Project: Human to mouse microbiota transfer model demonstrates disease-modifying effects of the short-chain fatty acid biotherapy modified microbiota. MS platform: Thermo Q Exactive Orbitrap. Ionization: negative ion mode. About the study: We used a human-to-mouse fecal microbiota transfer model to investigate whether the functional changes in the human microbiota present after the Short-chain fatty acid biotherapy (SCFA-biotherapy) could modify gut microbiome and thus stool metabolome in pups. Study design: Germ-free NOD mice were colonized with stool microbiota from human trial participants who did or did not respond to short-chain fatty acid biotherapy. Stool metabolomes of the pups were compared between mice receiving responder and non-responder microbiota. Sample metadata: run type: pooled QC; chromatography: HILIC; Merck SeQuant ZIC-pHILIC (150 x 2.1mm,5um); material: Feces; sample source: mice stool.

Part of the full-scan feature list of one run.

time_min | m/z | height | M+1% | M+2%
14.81 | 335.146 | 9.8e5 | - | -
14.81 | 241.035 | 7.5e5 | - | -
14.81 | 290.070 | 7.3e5 | - | -
14.81 | 270.109 | 5.4e5 | - | -
14.81 | 416.119 | 4.4e5 | - | -
14.81 | 283.104 | 3.1e5 | - | -
14.83 | 234.062 | 2.7e6 | 9 | -
14.83 | 146.055 | 1.8e6 | - | -
14.83 | 146.026 | 1.2e6 | - | -
14.83 | 244.045 | 9.7e5 | - | -
14.83 | 146.061 | 8.9e5 | - | -
14.83 | 129.039 | 5.8e5 | - | -
14.83 | 319.066 | 4.4e5 | - | -
14.83 | 330.097 | 4.0e5 | - | -
14.83 | 329.110 | 3.9e5 | - | -
14.83 | 316.068 | 3.8e5 | - | -
14.83 | 408.149 | 3.4e5 | - | -
14.84 | 88.040 | 2.4e6 | - | -
14.84 | 232.046 | 2.3e6 | - | -
14.84 | 146.034 | 1.8e6 | - | -
14.84 | 348.091 | 1.0e6 | - | -
14.84 | 265.083 | 1.0e6 | - | -
14.84 | 181.014 | 8.0e5 | - | -
14.84 | 231.051 | 7.5e5 | - | -
14.84 | 280.092 | 6.4e5 | - | -
14.84 | 329.086 | 3.3e5 | - | -
14.84 | 417.161 | 3.2e5 | - | -
14.84 | 324.093 | 2.9e5 | - | -
14.84 | 293.033 | 2.8e5 | - | -
14.84 | 288.070 | 2.8e5 | - | -
14.84 | 344.097 | 2.7e5 | - | -
14.86 | 315.081 | 2.1e6 | 12 | 20
14.86 | 326.109 | 1.8e6 | - | -
14.86 | 246.061 | 1.3e6 | - | -
14.86 | 301.053 | 1.1e6 | - | -
14.86 | 271.057 | 1.0e6 | - | -
14.86 | 186.026 | 7.9e5 | - | -
14.86 | 300.049 | 7.5e5 | - | -
14.86 | 228.051 | 6.0e5 | - | -
14.86 | 184.061 | 5.6e5 | - | -
14.86 | 325.035 | 5.4e5 | - | -
14.86 | 208.020 | 5.1e5 | - | -
14.86 | 153.055 | 4.9e5 | - | -
14.86 | 182.046 | 4.8e5 | - | -
14.86 | 299.078 | 3.4e5 | - | -
14.86 | 258.061 | 3.2e5 | - | -
14.86 | 280.049 | 3.2e5 | - | -
14.86 | 458.148 | 3.2e5 | - | -
14.87 | 94.980 | 2.9e6 | - | -
14.87 | 152.059 | 2.5e6 | - | -
14.87 | 202.003 | 1.3e6 | - | -
14.87 | 257.125 | 5.9e5 | - | -
14.87 | 297.145 | 5.2e5 | - | -
14.87 | 184.001 | 3.3e5 | - | -
14.87 | 347.120 | 2.9e5 | - | -
14.87 | 416.186 | 2.7e5 | - | -
14.89 | 102.056 | 3.0e6 | 7 | -
14.89 | 147.043 | 7.4e5 | - | -
14.89 | 272.125 | 5.1e5 | - | -
14.89 | 435.113 | 3.6e5 | - | -
14.89 | 331.046 | 3.6e5 | - | -
14.90 | 297.083 | 7.6e5 | - | -
14.90 | 430.229 | 4.1e5 | - | -
14.90 | 401.119 | 2.7e5 | - | -
14.92 | 150.023 | 1.8e6 | - | -
14.92 | 303.071 | 1.6e6 | 12 | -
14.92 | 224.067 | 1.6e6 | - | -
14.92 | 286.060 | 1.2e6 | - | -
14.92 | 146.022 | 9.5e5 | - | -
14.92 | 241.002 | 7.5e5 | - | -
14.92 | 280.105 | 7.3e5 | - | -
14.92 | 453.102 | 3.9e5 | - | -
14.92 | 204.088 | 3.2e5 | - | -
14.92 | 248.023 | 3.1e5 | - | -
14.92 | 327.114 | 3.1e5 | - | -
14.92 | 122.967 | 2.8e5 | - | -
14.94 | 146.065 | 1.7e6 | - | -
14.94 | 290.087 | 9.9e5 | - | -
14.94 | 415.182 | 9.6e5 | - | -
14.94 | 391.171 | 3.1e5 | - | -
14.94 | 310.057 | 2.8e5 | - | -
14.95 | 389.167 | 3.4e5 | - | -
14.97 | 131.035 | 2.9e6 | 7 | -
14.97 | 308.098 | 1.4e6 | 15 | -
14.97 | 340.125 | 6.8e5 | - | -
14.98 | 94.980 | 2.9e6 | - | -
14.98 | 273.061 | 1.7e6 | - | -
14.98 | 219.051 | 8.5e5 | - | -
14.98 | 488.162 | 7.8e5 | - | -
14.98 | 146.024 | 6.6e5 | - | -
15.00 | 269.088 | 5.6e5 | - | -
15.00 | 240.077 | 4.5e5 | - | -
15.00 | 94.029 | 4.4e5 | - | -
15.00 | 445.157 | 3.7e5 | - | -
15.00 | 464.214 | 3.0e5 | - | -
15.00 | 236.023 | 2.9e5 | - | -
15.00 | 240.004 | 2.7e5 | - | -
15.01 | 355.150 | 6.7e5 | 20 | -
15.01 | 173.093 | 5.7e5 | - | -
15.01 | 240.018 | 3.5e5 | - | -
15.01 | 346.126 | 3.2e5 | - | -
15.01 | 188.067 | 3.0e5 | - | -
15.01 | 263.040 | 2.8e5 | - | -
15.03 | 90.971 | 1.2e6 | - | -
15.03 | 167.044 | 7.2e5 | - | -
15.03 | 263.060 | 6.0e5 | - | -
15.03 | 127.051 | 5.9e5 | - | -
15.03 | 223.028 | 5.8e5 | - | -
15.03 | 87.008 | 5.0e5 | - | -
15.03 | 384.094 | 3.4e5 | - | -
15.03 | 302.055 | 2.8e5 | - | -
15.04 | 327.093 | 2.1e6 | 13 | -
15.04 | 229.035 | 1.0e6 | - | -
15.04 | 196.061 | 9.4e5 | - | -
15.04 | 144.078 | 6.3e5 | - | -
15.04 | 313.114 | 3.5e5 | - | -
15.04 | 155.035 | 3.2e5 | - | -
15.04 | 486.089 | 3.2e5 | - | -
15.04 | 321.078 | 3.1e5 | - | -
15.04 | 293.123 | 3.1e5 | - | -
15.04 | 347.157 | 2.8e5 | - | -
15.06 | 124.040 | 2.9e6 | - | -
15.06 | 199.025 | 1.3e6 | - | -
15.06 | 152.072 | 1.0e6 | - | -
15.06 | 188.104 | 5.4e5 | - | -
15.06 | 153.017 | 5.0e5 | - | -
15.07 | 359.061 | 3.0e6 | 17 | -
15.07 | 266.088 | 1.2e6 | - | -
15.07 | 290.045 | 4.4e5 | - | -
15.07 | 141.004 | 2.9e5 | - | -
15.09 | 101.024 | 2.5e6 | - | -
15.09 | 119.035 | 2.3e6 | - | -
15.09 | 359.119 | 1.6e6 | 16 | -
15.09 | 272.145 | 9.4e5 | - | -
15.09 | 149.045 | 8.4e5 | - | -
15.09 | 218.039 | 6.9e5 | 23 | -
15.09 | 325.125 | 5.5e5 | - | -
15.09 | 451.193 | 3.9e5 | - | -
15.09 | 317.147 | 3.8e5 | - | -
15.09 | 277.104 | 3.5e5 | - | -
15.10 | 227.039 | 6.8e5 | - | -
15.10 | 94.030 | 3.8e5 | - | -
15.10 | 430.193 | 3.6e5 | - | -
15.10 | 240.071 | 2.8e5 | - | -
15.12 | 143.035 | 1.8e6 | - | -
15.12 | 160.061 | 1.6e6 | - | -
15.12 | 378.103 | 5.2e5 | - | -
15.12 | 363.090 | 5.2e5 | - | -
15.12 | 313.151 | 3.8e5 | - | -
15.12 | 162.041 | 2.7e5 | - | -
15.13 | 260.125 | 2.9e6 | 10 | -
15.13 | 247.093 | 9.4e5 | - | -
15.13 | 141.017 | 9.3e5 | - | -
15.13 | 357.142 | 6.7e5 | - | -
15.13 | 310.068 | 5.5e5 | - | -
15.13 | 314.086 | 4.1e5 | - | -
15.13 | 423.118 | 3.9e5 | - | -
15.13 | 291.119 | 3.6e5 | - | -
15.13 | 366.105 | 3.0e5 | - | -
15.13 | 343.113 | 2.9e5 | - | -
15.15 | 381.101 | 4.0e5 | - | -
15.15 | 209.012 | 3.1e5 | - | -
15.15 | 261.072 | 3.0e5 | - | -
15.15 | 126.056 | 2.7e5 | - | -
15.16 | 241.094 | 5.6e5 | - | -
15.16 | 87.008 | 5.5e5 | - | -
15.16 | 286.092 | 5.0e5 | - | -
15.16 | 286.078 | 3.1e5 | - | -
15.16 | 401.157 | 2.8e5 | - | -
15.18 | 236.077 | 8.9e5 | - | -
15.18 | 239.067 | 4.6e5 | - | -
15.18 | 459.172 | 3.0e5 | - | -
15.19 | 207.051 | 7.4e5 | - | -
15.19 | 373.159 | 6.3e5 | - | -
15.19 | 338.087 | 5.0e5 | - | -
15.21 | 265.056 | 2.1e6 | 9 | -
15.21 | 245.066 | 9.9e5 | - | -
15.21 | 340.110 | 9.8e5 | - | -
15.21 | 312.094 | 5.8e5 | - | -
15.21 | 479.199 | 5.6e5 | - | -
15.21 | 218.030 | 3.4e5 | - | -
15.21 | 221.030 | 3.3e5 | - | -
15.21 | 245.029 | 3.0e5 | - | -
15.22 | 474.146 | 5.6e5 | - | -
15.22 | 193.017 | 5.3e5 | - | -
15.22 | 114.019 | 5.0e5 | - | -
15.22 | 334.075 | 3.5e5 | - | -
15.22 | 132.019 | 3.2e5 | - | -
15.22 | 423.059 | 2.9e5 | - | -
15.24 | 171.006 | 2.1e6 | 18 | -
15.24 | 374.168 | 1.4e6 | 18 | -
15.24 | 211.001 | 1.2e6 | - | -
15.24 | 316.115 | 1.2e6 | - | -
15.24 | 115.003 | 1.1e6 | - | -
15.24 | 187.987 | 6.4e5 | - | -
15.24 | 451.166 | 5.4e5 | - | -
15.24 | 185.045 | 3.9e5 | - | -
15.25 | 154.012 | 2.2e6 | - | -
15.25 | 171.030 | 2.2e6 | - | -
15.25 | 159.030 | 1.8e6 | - | -
